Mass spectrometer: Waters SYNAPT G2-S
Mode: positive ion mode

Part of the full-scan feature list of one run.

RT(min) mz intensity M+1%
0.06 105.047 1.4e2 -
0.07 341.093 2.2e2 -
0.07 161.110 2.1e2 -
0.07 381.075 1.3e2 -
0.07 380.112 9.0e1 -
0.08 139.064 1.3e2 -
0.08 83.012 3.4e2 -
0.08 261.132 2.2e2 -
0.08 507.987 2.3e2 -
0.08 210.124 1.2e2 -
0.10 150.127 3.0e2 -
0.10 429.032 3.2e2 -
0.10 149.039 2.0e2 -
0.11 385.062 2.8e2 -
0.11 152.069 1.8e2 -
0.11 199.191 1.2e2 -
0.12 197.140 3.0e2 -
0.12 790.062 1.2e2 -
0.12 660.836 1.3e2 -
0.13 124.040 3.0e2 -
0.13 759.186 2.7e2 -
0.13 161.110 2.5e2 -
0.13 195.131 9.3e1 -
0.15 194.131 4.5e2 -
0.16 261.134 2.3e2 -
0.16 341.095 1.9e2 -
0.16 122.073 8.3e1 -
0.17 385.059 1.3e2 -
0.17 187.138 1.0e2 -
0.18 507.982 2.7e2 -
0.18 219.067 1.7e2 -
0.18 507.988 2.8e2 -
0.18 410.020 1.1e2 -
0.18 183.125 3.9e2 -
0.18 170.111 2.1e2 -
0.18 769.088 1.9e2 -
0.18 149.037 2.7e2 -
0.19 280.097 1.6e2 -
0.20 413.259 1.1e2 -
0.20 132.116 1.5e2 -
0.21 790.052 2.1e2 -
0.21 195.132 1.7e2 -
0.21 128.968 1.6e2 -
0.21 450.003 9.1e1 -
0.21 450.008 1.4e2 -
0.21 180.119 7.7e1 -
0.21 518.183 1.5e2 -
0.21 308.095 1.7e2 -
0.22 197.140 1.7e2 -
0.22 381.077 3.0e2 -
0.25 175.066 1.7e2 -
0.26 507.988 3.7e2 -
0.26 149.037 3.4e2 -
0.27 759.174 2.2e2 -
0.27 247.172 2.2e2 -
0.28 769.082 1.9e2 -
0.28 124.039 4.0e2 -
0.28 150.127 2.4e2 -
0.28 517.677 4.3e2 -
0.28 381.080 1.7e2 -
0.28 128.970 1.7e2 -
0.29 126.093 1.2e2 -
0.29 157.057 3.3e2 -
0.29 111.108 2.5e2 -
0.30 177.139 2.8e2 -
0.30 430.031 9.9e1 -
0.30 164.943 1.3e2 -
0.30 381.073 1.3e2 -
0.31 132.116 1.1e2 -
0.31 385.062 2.1e2 -
0.31 171.162 3.7e2 -
0.31 341.093 1.3e2 -
0.32 219.184 7.1e1 -
0.32 83.013 3.6e2 -
0.32 228.101 1.1e2 -
0.32 812.037 1.6e2 -
0.33 199.192 1.2e2 -
0.33 222.123 1.5e2 -
0.33 126.038 9.7e1 -
0.34 660.829 1.7e2 -
0.34 261.133 2.1e2 -
0.35 429.032 2.8e2 -
0.35 140.017 1.2e2 -
0.35 150.127 2.6e2 -
0.35 136.091 9.4e1 -
0.36 124.041 3.4e2 -
0.36 450.006 2.0e2 -
0.36 281.106 8.9e1 -
0.36 380.115 1.5e2 -
0.36 161.110 1.5e2 -
0.36 790.051 1.3e2 -
0.36 122.075 9.9e1 -
0.37 83.014 3.8e2 -
0.37 769.074 1.4e2 -
0.37 164.943 9.9e1 -
0.37 187.140 1.2e2 -
0.37 175.066 2.2e2 -
0.39 171.162 3.1e2 -
0.39 177.140 2.5e2 -
0.39 164.142 1.1e2 -
0.39 183.126 3.6e2 -
0.40 769.084 1.3e2 -
0.40 381.079 1.7e2 -
0.41 195.132 1.2e2 -
0.41 140.017 7.5e1 -
0.42 157.057 3.2e2 -
0.42 197.140 1.5e2 -
0.43 507.983 2.8e2 -
0.43 517.678 3.3e2 -
0.43 170.141 1.2e2 -
0.44 790.042 1.0e2 -
0.44 281.107 1.2e2 -
0.47 126.119 1.6e2 -
0.47 170.108 2.2e2 -
0.47 450.009 1.9e2 -
0.47 135.060 1.2e2 -
0.48 187.138 1.1e2 -
0.48 139.064 8.8e1 -
0.48 150.127 2.9e2 -
0.48 510.668 2.1e2 -
0.49 149.037 2.6e2 -
0.49 85.011 1.2e2 -
0.49 261.134 3.7e2 -
0.50 105.049 1.1e2 -
0.50 128.968 2.2e2 -
0.50 161.109 2.1e2 -
0.50 759.185 2.0e2 -
0.50 197.139 2.0e2 -
0.50 308.096 1.8e2 -
0.51 219.067 6.3e1 -
0.51 171.163 3.3e2 -
0.51 159.072 2.5e2 -
0.52 301.077 1.6e2 -
0.52 139.066 1.3e2 -
0.52 170.110 1.8e2 -
0.53 89.087 1.7e2 -
0.53 157.056 3.7e2 -
0.53 111.107 2.7e2 -
0.54 429.031 3.2e2 -
0.54 140.017 1.8e2 -
0.54 199.193 1.7e2 -
0.54 768.077 3.4e2 58
0.54 157.058 2.1e2 -
0.54 175.067 1.8e2 -
0.55 149.038 2.8e2 -
0.55 768.060 2.3e2 -
0.55 210.124 1.3e2 -
0.55 281.104 9.8e1 -
0.56 83.013 4.0e2 -
0.56 365.103 2.2e2 -
0.56 769.070 1.5e2 -
0.56 363.072 9.3e1 -
0.56 177.141 2.2e2 -
0.56 770.074 1.3e2 -
0.57 759.189 2.0e2 -
0.57 381.079 1.5e2 -
0.57 384.562 3.6e2 -
0.57 195.132 1.7e2 -
0.57 197.140 2.0e2 -
0.57 128.969 2.6e2 -
0.57 161.108 2.2e2 -
0.57 84.014 8.0e1 -
0.58 429.030 1.8e2 -
0.58 507.985 1.8e2 -
0.58 124.039 4.7e2 -
0.58 365.100 2.2e2 -
0.58 450.006 2.0e2 -
0.59 385.059 1.5e2 -
0.59 517.677 4.0e2 -
0.59 85.011 8.9e1 -
0.60 149.037 2.6e2 -
0.60 219.067 1.1e2 -
0.60 159.071 2.1e2 -
0.60 83.014 3.3e2 -
0.60 767.070 1.0e2 -
0.60 132.116 2.0e2 -
0.60 414.259 9.1e1 -
0.61 183.130 1.7e2 -
0.61 150.127 2.1e2 -
0.61 261.133 1.4e2 -
0.62 157.058 3.4e2 -
0.62 161.111 1.3e2 -
0.62 385.062 1.5e2 -
0.62 175.068 1.2e2 -
0.63 159.076 2.0e2 -
0.63 195.128 8.7e1 -
0.63 759.196 1.0e2 -
0.64 157.056 3.8e2 -
0.64 365.104 2.5e2 -
0.64 429.031 2.4e2 -
0.64 125.040 1.6e2 -
0.64 790.064 2.4e2 -
0.65 183.125 3.6e2 -
0.65 145.111 1.7e2 -
0.65 219.067 1.3e2 -
0.65 768.072 4.4e2 -
0.65 199.193 2.6e2 -
0.65 150.127 2.3e2 -
0.65 1034.313 1.0e2 -
0.66 219.185 1.2e2 -
